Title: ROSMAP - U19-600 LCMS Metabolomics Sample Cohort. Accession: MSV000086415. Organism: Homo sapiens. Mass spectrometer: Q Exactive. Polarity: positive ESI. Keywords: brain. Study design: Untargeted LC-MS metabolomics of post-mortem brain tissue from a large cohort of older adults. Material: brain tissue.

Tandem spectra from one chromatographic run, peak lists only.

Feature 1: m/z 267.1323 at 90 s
Low [<8%]: [170.153 131.066 169.100]
High [>33%]: [267.132]

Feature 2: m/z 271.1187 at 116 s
Low [<8%]: [228.113 192.911 195.102 109.065 153.091 237.112 99.045 107.049 144.081 107.086 183.057 253.318 63.946 89.988 109.102 85.029 84.053 67.013]
Mid [8-33%]: [84.960 220.906 248.900]
High [>33%]: [271.119]

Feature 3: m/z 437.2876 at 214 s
Low [<8%]: [107.086 107.050 402.118 99.081 163.112 306.928 347.161 157.086 292.835 102.965 294.893 408.760 224.035 91.889 111.081 135.075 51.956]
Mid [8-33%]: [95.086 125.096]
High [>33%]: [437.288]

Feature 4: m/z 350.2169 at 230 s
High [>33%]: [99.045 111.081 125.096 93.070 81.071 196.142 121.101 107.086 183.102 99.081 153.091 149.096 95.086 149.133 333.206 67.055 69.071 139.075 167.107 151.111 97.065 189.128]

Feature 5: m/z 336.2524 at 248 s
Low [<8%]: [101.060 80.948 93.071 273.135 145.102 110.887 60.913 62.925]
High [>33%]: [336.251]

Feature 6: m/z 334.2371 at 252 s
Low [<8%]: [95.086 93.070 90.977 81.070 241.251 223.005 107.086 312.773 145.102 88.092]
High [>33%]: [334.235]

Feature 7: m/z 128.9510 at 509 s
Low [<8%]: [86.007 111.969 112.967 97.008 72.938 88.953 84.045]
Mid [8-33%]: [77.999 96.010]
High [>33%]: [87.005 113.964]
